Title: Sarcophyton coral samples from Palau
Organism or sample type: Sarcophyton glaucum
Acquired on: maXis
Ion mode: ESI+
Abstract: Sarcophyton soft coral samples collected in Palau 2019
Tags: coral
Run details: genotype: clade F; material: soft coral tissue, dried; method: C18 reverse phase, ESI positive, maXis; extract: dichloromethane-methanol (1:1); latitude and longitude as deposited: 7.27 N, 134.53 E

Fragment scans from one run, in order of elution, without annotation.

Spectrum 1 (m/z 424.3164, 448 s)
(136.047,6)
(150.064,4)
(178.099,3)
(206.133,2)
(220.150,3)
(346.299,2)
(360.315,13)
(361.321,3)
(409.292,3)
(424.316,100)

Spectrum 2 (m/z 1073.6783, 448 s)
(353.200,12)
(424.317,41)
(425.320,10)
(669.415,100)
(670.417,46)
(671.423,22)
(745.415,10)
(763.427,14)
(764.424,9)
(1019.650,10)

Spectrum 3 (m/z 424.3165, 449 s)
(136.047,10)
(150.064,5)
(178.098,3)
(206.134,2)
(220.150,3)
(360.315,15)
(361.318,4)
(409.293,3)
(422.300,3)
(424.316,100)

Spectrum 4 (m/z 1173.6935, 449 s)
(353.200,5)
(499.358,27)
(500.362,9)
(697.410,100)
(698.412,46)
(699.417,13)
(857.486,34)
(858.489,16)
(859.494,5)
(1173.693,81)

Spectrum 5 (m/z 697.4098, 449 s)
(353.200,64)
(354.203,15)
(355.207,2)
(367.180,79)
(368.184,19)
(369.186,2)
(697.409,100)

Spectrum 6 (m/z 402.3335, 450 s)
(108.017,11)
(338.332,100)
(339.336,26)
(340.339,3)

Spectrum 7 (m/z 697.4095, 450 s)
(353.200,82)
(354.204,19)
(367.180,100)
(368.183,26)
(369.187,3)
(697.409,98)

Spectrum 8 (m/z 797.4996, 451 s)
(353.199,13)
(354.204,3)
(465.256,4)
(467.273,100)
(468.276,30)
(469.281,5)
(795.481,7)
(797.499,64)

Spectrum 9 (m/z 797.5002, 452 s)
(353.200,16)
(354.204,3)
(465.258,7)
(466.261,2)
(467.273,100)
(468.276,31)
(469.282,6)
(795.482,14)
(797.498,58)

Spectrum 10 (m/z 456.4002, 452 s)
(84.995,68)
(85.998,3)
(109.070,2)
(144.077,13)
(184.051,2)
(295.285,3)
(397.324,13)
(398.328,3)
(399.331,2)
(456.400,100)

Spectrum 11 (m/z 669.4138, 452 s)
(219.082,8)
(338.175,21)
(339.182,21)
(340.189,5)
(353.200,25)
(354.208,100)
(355.212,24)
(356.214,4)
(667.398,5)
(669.412,100)

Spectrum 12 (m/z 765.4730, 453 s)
(301.202,2)
(339.183,8)
(340.187,2)
(447.246,2)
(449.262,35)
(450.266,12)
(451.275,3)
(607.432,2)
(763.518,2)
(765.473,100)

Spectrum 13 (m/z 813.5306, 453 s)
(184.052,9)
(467.275,5)
(527.295,85)
(528.300,30)
(529.303,6)
(753.507,4)
(809.487,3)
(810.490,13)
(811.506,13)
(813.531,100)

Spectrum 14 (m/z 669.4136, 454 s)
(338.174,2)
(339.182,26)
(340.188,5)
(353.200,71)
(354.205,24)
(355.210,4)
(651.398,2)
(652.407,1)
(667.400,3)
(669.414,100)

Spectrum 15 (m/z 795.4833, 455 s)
(184.051,3)
(353.200,15)
(354.203,3)
(393.199,4)
(465.258,80)
(466.260,23)
(467.273,29)
(468.273,6)
(695.426,2)
(795.482,100)

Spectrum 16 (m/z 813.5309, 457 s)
(184.053,5)
(467.273,4)
(468.277,2)
(527.295,60)
(528.299,21)
(529.302,5)
(753.514,2)
(810.488,3)
(811.508,4)
(813.531,100)

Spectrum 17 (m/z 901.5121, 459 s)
(509.282,1)
(569.306,3)
(839.508,2)
(840.509,1)
(841.490,5)
(842.493,3)
(843.505,1)
(844.496,1)
(899.530,6)
(901.512,100)

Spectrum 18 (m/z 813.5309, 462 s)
(467.273,4)
(468.277,1)
(527.296,58)
(528.299,20)
(529.305,4)
(753.509,1)
(811.509,1)
(813.531,100)

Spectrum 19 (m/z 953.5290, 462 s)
(528.304,1)
(651.302,9)
(652.295,4)
(705.342,5)
(706.352,1)
(791.477,2)
(813.535,3)
(814.533,2)
(951.598,2)
(953.529,100)

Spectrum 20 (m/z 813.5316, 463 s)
(184.052,2)
(467.274,5)
(468.276,2)
(509.285,1)
(527.296,61)
(528.300,22)
(529.302,5)
(753.511,1)
(813.531,100)

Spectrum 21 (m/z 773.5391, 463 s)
(121.073,62)
(135.091,100)
(147.091,76)
(149.108,63)
(161.109,67)
(175.053,65)
(421.267,86)
(677.494,60)
(770.502,89)
(771.512,61)

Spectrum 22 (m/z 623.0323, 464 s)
(331.943,8)
(393.964,14)
(413.971,11)
(415.966,10)
(455.983,15)
(475.990,14)
(477.987,29)
(540.005,78)
(558.014,25)
(623.032,100)

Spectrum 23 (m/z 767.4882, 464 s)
(339.184,17)
(340.188,4)
(449.262,3)
(450.269,1)
(451.277,11)
(452.280,4)
(637.334,1)
(749.474,1)
(765.472,6)
(767.488,100)

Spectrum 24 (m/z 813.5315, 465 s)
(184.052,6)
(467.274,6)
(509.285,6)
(510.289,3)
(527.296,100)
(528.300,36)
(529.303,8)
(795.520,4)
(811.515,4)
(813.531,85)

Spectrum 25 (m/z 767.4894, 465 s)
(184.054,2)
(339.184,27)
(340.188,4)
(449.261,8)
(450.268,2)
(451.277,18)
(452.282,5)
(637.335,3)
(765.470,16)
(767.489,100)

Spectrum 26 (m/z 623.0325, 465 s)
(393.964,16)
(413.970,12)
(415.966,10)
(455.983,15)
(475.990,15)
(477.986,27)
(540.004,78)
(541.007,10)
(558.015,25)
(623.032,100)

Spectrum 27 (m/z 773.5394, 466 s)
(121.072,53)
(135.090,100)
(147.092,45)
(201.144,39)
(217.179,54)
(389.242,65)
(473.301,81)
(677.493,64)
(678.500,56)
(695.501,57)

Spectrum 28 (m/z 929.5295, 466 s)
(491.257,1)
(517.270,1)
(653.316,6)
(654.320,1)
(655.326,1)
(679.332,5)
(680.334,2)
(767.473,1)
(768.480,1)
(929.529,100)

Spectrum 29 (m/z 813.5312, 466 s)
(184.052,6)
(467.274,6)
(509.283,6)
(510.289,2)
(527.296,100)
(528.299,35)
(529.304,7)
(795.521,4)
(811.512,3)
(813.531,79)

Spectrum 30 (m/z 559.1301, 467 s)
(224.047,1)
(225.044,1)
(356.060,1)
(357.060,1)
(358.055,1)
(559.129,100)

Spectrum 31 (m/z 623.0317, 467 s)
(393.964,14)
(413.971,8)
(415.967,9)
(455.983,11)
(475.991,15)
(477.985,28)
(540.004,70)
(541.009,8)
(558.016,24)
(623.032,100)

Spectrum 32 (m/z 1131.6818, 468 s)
(135.090,2)
(487.245,14)
(697.403,3)
(745.420,3)
(763.420,3)
(813.531,3)
(815.476,8)
(816.479,6)
(1129.683,8)
(1131.682,100)

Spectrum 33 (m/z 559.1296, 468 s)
(223.046,1)
(284.996,1)
(357.063,1)
(556.353,2)
(557.354,1)
(559.130,100)

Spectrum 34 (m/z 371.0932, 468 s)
(73.011,20)
(149.021,11)
(266.986,47)
(267.986,12)
(268.966,27)
(281.036,13)
(283.017,15)
(284.997,100)
(285.998,22)
(299.050,37)

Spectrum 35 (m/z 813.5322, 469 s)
(184.052,8)
(467.275,7)
(509.283,7)
(510.289,3)
(527.296,100)
(528.300,36)
(529.302,8)
(795.518,3)
(811.509,3)
(813.531,91)

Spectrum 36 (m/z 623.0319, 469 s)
(393.963,21)
(413.973,12)
(415.966,11)
(455.983,15)
(475.990,17)
(477.986,33)
(540.005,88)
(541.008,11)
(558.015,27)
(623.032,100)

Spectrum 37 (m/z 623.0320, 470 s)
(331.944,9)
(393.964,17)
(413.971,9)
(415.965,10)
(455.982,14)
(475.989,15)
(477.986,28)
(540.004,74)
(558.015,23)
(623.032,100)

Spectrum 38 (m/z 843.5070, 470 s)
(184.053,9)
(449.263,4)
(779.484,7)
(780.491,16)
(781.488,7)
(783.483,6)
(839.479,6)
(840.480,22)
(841.492,27)
(843.506,100)

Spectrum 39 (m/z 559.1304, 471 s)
(97.033,2)
(135.090,2)
(339.176,3)
(357.059,2)
(397.202,2)
(457.282,2)
(555.354,2)
(556.351,20)
(557.353,6)
(559.130,100)

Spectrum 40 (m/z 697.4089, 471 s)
(333.198,4)
(341.198,3)
(353.205,13)
(355.183,3)
(367.182,19)
(368.184,4)
(369.194,4)
(639.402,6)
(695.394,4)
(697.410,100)

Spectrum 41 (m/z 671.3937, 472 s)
(325.131,8)
(339.183,45)
(340.186,12)
(341.197,9)
(353.199,16)
(354.203,4)
(355.178,25)
(356.185,10)
(669.413,19)
(671.393,100)

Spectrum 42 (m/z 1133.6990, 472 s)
(217.178,13)
(259.155,9)
(487.245,32)
(488.249,12)
(745.412,9)
(763.424,16)
(815.472,21)
(816.478,11)
(1131.682,100)
(1133.689,31)

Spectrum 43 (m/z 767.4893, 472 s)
(184.050,3)
(339.183,38)
(340.188,7)
(449.260,16)
(450.265,6)
(451.278,30)
(452.284,10)
(749.477,4)
(765.471,29)
(767.488,100)

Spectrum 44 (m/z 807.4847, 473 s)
(339.184,25)
(340.186,5)
(431.250,19)
(432.254,6)
(527.295,6)
(528.304,5)
(747.463,100)
(748.466,54)
(749.469,14)
(807.485,20)

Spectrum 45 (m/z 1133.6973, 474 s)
(217.179,5)
(259.155,4)
(487.246,12)
(761.485,4)
(763.429,5)
(815.470,34)
(816.478,21)
(817.475,5)
(1131.685,100)
(1133.688,37)

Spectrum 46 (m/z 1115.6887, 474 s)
(297.174,23)
(315.192,13)
(729.434,15)
(730.438,15)
(745.403,18)
(797.466,37)
(815.477,19)
(1112.666,17)
(1113.670,100)
(1115.680,37)

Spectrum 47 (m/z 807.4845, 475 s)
(184.053,3)
(339.184,18)
(340.187,4)
(431.250,13)
(432.252,3)
(528.305,4)
(747.463,100)
(748.466,52)
(749.469,15)
(807.484,14)

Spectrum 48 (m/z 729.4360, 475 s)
(175.054,2)
(184.053,2)
(339.183,4)
(353.200,22)
(354.204,6)
(399.207,74)
(400.212,18)
(401.215,3)
(727.421,2)
(729.436,100)

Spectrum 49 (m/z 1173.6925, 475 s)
(527.295,2)
(685.408,2)
(697.409,2)
(729.437,9)
(730.444,4)
(857.490,6)
(858.496,2)
(859.503,3)
(1171.690,5)
(1173.693,100)

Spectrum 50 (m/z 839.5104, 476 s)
(353.200,34)
(449.263,39)
(450.266,13)
(509.286,28)
(527.292,14)
(779.487,100)
(780.487,58)
(781.484,18)
(836.499,13)
(839.509,95)

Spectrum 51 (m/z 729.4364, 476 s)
(175.054,4)
(339.183,5)
(353.200,30)
(354.205,8)
(399.207,92)
(400.212,19)
(401.216,4)
(669.416,3)
(729.436,100)

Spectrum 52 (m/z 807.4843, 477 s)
(184.052,5)
(339.183,21)
(340.183,3)
(431.250,12)
(432.252,4)
(747.463,100)
(748.465,58)
(749.469,16)
(750.475,3)
(807.482,25)

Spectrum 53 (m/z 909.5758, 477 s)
(459.304,15)
(460.307,4)
(473.248,4)
(501.244,7)
(849.552,9)
(850.560,4)
(905.529,3)
(906.526,7)
(907.536,3)
(909.575,100)

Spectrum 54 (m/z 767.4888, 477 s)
(241.178,5)
(259.190,5)
(333.233,11)
(339.183,15)
(340.190,7)
(449.262,6)
(451.276,15)
(452.279,5)
(765.475,20)
(767.488,100)

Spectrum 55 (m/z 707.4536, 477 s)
(339.185,14)
(341.194,15)
(353.202,36)
(371.209,12)
(373.189,17)
(569.399,13)
(645.419,13)
(669.420,18)
(705.435,100)
(707.450,45)

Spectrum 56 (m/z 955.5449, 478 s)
(333.230,1)
(517.273,1)
(679.331,11)
(680.336,4)
(681.341,1)
(793.488,1)
(794.493,1)
(955.544,100)

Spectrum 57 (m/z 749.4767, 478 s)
(319.214,2)
(339.183,73)
(340.188,17)
(433.266,58)
(434.270,20)
(435.275,3)
(467.273,23)
(468.279,6)
(747.455,3)
(749.477,100)

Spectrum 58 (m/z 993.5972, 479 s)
(161.109,18)
(173.110,9)
(175.126,11)
(241.179,18)
(259.192,25)
(333.232,100)
(334.236,23)
(335.246,8)
(609.452,18)
(610.452,6)

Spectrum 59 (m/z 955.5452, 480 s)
(437.187,2)
(541.370,4)
(542.375,1)
(555.348,1)
(653.318,2)
(654.324,1)
(679.330,7)
(680.336,3)
(793.488,1)
(955.546,100)

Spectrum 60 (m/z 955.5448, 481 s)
(437.190,1)
(541.368,3)
(542.372,1)
(653.314,6)
(654.316,2)
(679.329,2)
(705.352,3)
(706.349,1)
(793.494,1)
(955.544,100)

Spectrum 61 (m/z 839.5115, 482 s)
(353.200,20)
(449.263,11)
(507.268,26)
(509.283,29)
(527.295,20)
(779.488,100)
(780.492,52)
(781.492,16)
(837.497,15)
(839.509,70)

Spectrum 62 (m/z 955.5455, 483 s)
(175.125,3)
(331.217,4)
(359.251,8)
(437.191,12)
(541.368,30)
(542.374,10)
(625.429,6)
(641.420,3)
(653.314,5)
(955.545,100)

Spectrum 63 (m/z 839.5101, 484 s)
(184.052,21)
(353.199,34)
(449.261,20)
(509.283,19)
(527.294,24)
(779.487,100)
(780.491,61)
(781.491,24)
(837.489,17)
(839.510,58)

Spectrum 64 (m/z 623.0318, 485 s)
(338.176,16)
(339.183,42)
(393.963,18)
(415.967,11)
(455.981,17)
(475.991,15)
(477.987,28)
(540.005,75)
(558.015,25)
(623.032,100)

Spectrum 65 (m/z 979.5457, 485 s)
(357.195,2)
(403.250,2)
(541.375,4)
(625.419,2)
(677.313,5)
(678.319,2)
(705.347,4)
(706.354,4)
(977.648,2)
(979.544,100)

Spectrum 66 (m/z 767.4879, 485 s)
(339.183,38)
(340.185,7)
(434.272,3)
(451.277,32)
(452.278,7)
(749.479,16)
(750.482,8)
(751.485,3)
(765.471,10)
(767.489,100)

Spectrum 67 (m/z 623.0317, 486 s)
(339.184,45)
(340.188,10)
(393.964,15)
(413.971,10)
(455.982,16)
(475.990,16)
(477.986,29)
(540.005,84)
(558.016,23)
(623.032,100)

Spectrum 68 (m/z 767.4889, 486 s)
(184.051,3)
(339.184,33)
(340.185,7)
(451.277,40)
(452.282,10)
(453.286,4)
(749.479,14)
(750.483,10)
(765.468,9)
(767.488,100)

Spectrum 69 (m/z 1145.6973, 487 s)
(339.189,2)
(487.241,2)
(541.371,5)
(623.409,3)
(767.504,2)
(815.475,83)
(816.479,37)
(817.477,10)
(1143.727,2)
(1145.697,100)

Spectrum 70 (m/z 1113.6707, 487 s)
(487.247,1)
(616.425,1)
(767.491,4)
(768.491,2)
(797.457,7)
(798.470,3)
(799.467,1)
(1110.685,2)
(1111.653,3)
(1113.673,100)

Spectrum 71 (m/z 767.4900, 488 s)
(184.052,2)
(338.174,3)
(339.183,33)
(340.187,6)
(451.278,31)
(452.282,11)
(749.479,17)
(750.479,10)
(765.461,5)
(767.490,100)

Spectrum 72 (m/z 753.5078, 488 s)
(319.214,23)
(320.216,6)
(339.184,8)
(465.257,5)
(467.273,94)
(468.279,53)
(469.282,15)
(750.484,16)
(751.489,17)
(753.509,100)

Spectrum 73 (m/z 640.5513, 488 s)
(84.994,14)
(297.194,22)
(339.183,13)
(353.165,14)
(355.180,20)
(500.481,12)
(518.487,16)
(637.408,39)
(638.414,18)
(640.551,100)

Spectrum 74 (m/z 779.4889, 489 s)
(184.051,2)
(301.205,2)
(353.200,15)
(354.202,5)
(365.201,3)
(449.262,49)
(450.266,15)
(451.272,3)
(695.432,3)
(779.488,100)

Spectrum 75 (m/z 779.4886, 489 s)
(184.053,2)
(301.198,2)
(353.200,23)
(354.202,5)
(365.200,4)
(449.262,69)
(450.265,21)
(451.271,4)
(695.431,2)
(779.487,100)

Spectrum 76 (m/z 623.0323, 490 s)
(331.945,11)
(339.183,15)
(393.965,17)
(413.971,10)
(455.984,15)
(475.992,17)
(477.986,29)
(540.005,80)
(558.016,25)
(623.032,100)

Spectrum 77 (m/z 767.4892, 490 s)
(339.184,32)
(340.188,11)
(451.277,36)
(452.282,11)
(489.242,3)
(517.272,4)
(749.477,20)
(750.483,9)
(765.459,32)
(767.489,100)

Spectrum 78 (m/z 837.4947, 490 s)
(184.051,6)
(353.202,12)
(447.243,8)
(449.262,7)
(507.270,78)
(508.273,30)
(509.280,7)
(779.480,22)
(780.483,11)
(837.494,100)

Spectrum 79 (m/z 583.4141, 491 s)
(84.995,94)
(119.057,76)
(121.074,64)
(133.074,64)
(145.076,76)
(157.077,100)
(173.110,68)
(183.096,69)
(209.115,72)
(267.146,93)

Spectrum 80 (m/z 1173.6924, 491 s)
(487.247,1)
(505.253,1)
(815.473,2)
(857.487,4)
(858.494,3)
(859.499,1)
(1001.626,1)
(1113.664,1)
(1171.688,3)
(1173.693,100)

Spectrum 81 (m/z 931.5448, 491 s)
(184.052,1)
(347.082,1)
(655.332,4)
(656.333,2)
(679.332,6)
(680.333,3)
(765.459,3)
(766.460,1)
(769.488,2)
(931.544,100)

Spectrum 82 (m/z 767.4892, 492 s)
(339.184,9)
(451.277,12)
(489.242,14)
(490.247,5)
(517.274,15)
(518.279,4)
(749.481,6)
(750.483,4)
(765.458,100)
(767.484,38)

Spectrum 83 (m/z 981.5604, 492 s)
(679.332,7)
(680.334,2)
(681.335,1)
(705.346,3)
(706.356,1)
(819.507,1)
(981.560,100)

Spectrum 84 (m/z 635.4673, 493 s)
(119.056,25)
(159.093,30)
(161.109,41)
(175.126,25)
(267.196,27)
(285.208,26)
(333.232,100)
(334.234,26)
(359.249,25)
(635.467,94)

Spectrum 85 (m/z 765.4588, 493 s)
(339.183,14)
(340.185,3)
(451.279,13)
(452.280,5)
(489.242,16)
(490.247,4)
(517.275,15)
(749.479,8)
(750.483,4)
(765.459,100)

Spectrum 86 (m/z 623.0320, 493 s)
(339.185,13)
(393.964,18)
(413.970,9)
(415.967,8)
(455.982,12)
(475.990,16)
(477.986,29)
(540.003,74)
(558.016,23)
(623.031,100)

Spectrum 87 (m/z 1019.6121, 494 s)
(133.075,6)
(161.110,10)
(201.144,10)
(241.180,9)
(267.196,8)
(285.210,12)
(333.233,100)
(334.236,22)
(359.249,22)
(635.468,13)

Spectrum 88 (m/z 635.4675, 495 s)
(147.091,30)
(159.092,33)
(161.109,51)
(173.111,41)
(183.097,28)
(213.145,29)
(267.197,33)
(279.182,36)
(333.233,100)
(635.464,96)

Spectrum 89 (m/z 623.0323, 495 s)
(339.185,19)
(393.964,16)
(413.973,9)
(415.965,10)
(455.983,16)
(475.990,16)
(477.985,29)
(540.004,79)
(558.015,23)
(623.031,100)

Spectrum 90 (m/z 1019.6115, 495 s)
(161.110,22)
(162.883,25)
(307.216,17)
(333.233,100)
(334.233,20)
(359.249,35)
(371.174,21)
(587.550,29)
(635.468,17)
(1019.621,26)

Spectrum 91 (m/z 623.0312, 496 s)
(339.183,35)
(393.964,15)
(413.971,10)
(415.966,10)
(455.982,15)
(475.989,16)
(477.986,28)
(540.004,75)
(558.015,24)
(623.032,100)

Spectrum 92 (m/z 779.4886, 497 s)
(184.052,3)
(301.204,4)
(353.199,28)
(354.202,3)
(365.203,5)
(449.261,100)
(450.264,29)
(451.270,5)
(719.441,3)
(779.490,50)

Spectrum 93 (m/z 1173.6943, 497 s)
(184.052,2)
(625.420,1)
(857.484,22)
(858.487,11)
(859.492,4)
(860.498,1)
(981.559,1)
(1171.674,2)
(1171.733,2)
(1173.693,100)

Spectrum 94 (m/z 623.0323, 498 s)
(339.183,26)
(393.962,16)
(413.969,9)
(455.982,17)
(475.989,16)
(477.985,28)
(540.003,84)
(541.005,10)
(558.015,24)
(623.031,100)

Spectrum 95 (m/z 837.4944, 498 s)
(184.052,3)
(353.202,9)
(447.248,7)
(507.269,100)
(508.273,41)
(509.273,6)
(510.283,2)
(777.472,3)
(779.488,3)
(837.495,47)

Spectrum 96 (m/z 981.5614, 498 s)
(623.407,1)
(625.417,2)
(626.427,1)
(641.410,1)
(653.314,3)
(654.311,2)
(731.367,5)
(732.383,1)
(979.633,3)
(981.559,100)

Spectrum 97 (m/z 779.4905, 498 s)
(184.052,24)
(339.185,8)
(353.200,24)
(354.204,11)
(355.186,11)
(449.260,91)
(450.267,24)
(777.484,12)
(777.570,11)
(779.486,100)

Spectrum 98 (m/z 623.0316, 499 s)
(339.184,36)
(393.963,20)
(415.966,11)
(455.983,15)
(475.990,17)
(477.985,34)
(540.005,84)
(541.007,11)
(558.016,30)
(623.031,100)

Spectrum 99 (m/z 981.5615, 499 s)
(339.183,4)
(355.175,4)
(625.430,6)
(641.421,3)
(655.401,3)
(679.328,3)
(731.362,7)
(979.582,3)
(979.633,5)
(981.563,100)

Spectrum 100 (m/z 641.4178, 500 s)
(262.239,13)
(297.193,10)
(339.182,9)
(355.179,100)
(356.183,20)
(500.477,16)
(502.494,11)
(518.493,13)
(520.505,10)
(641.416,61)
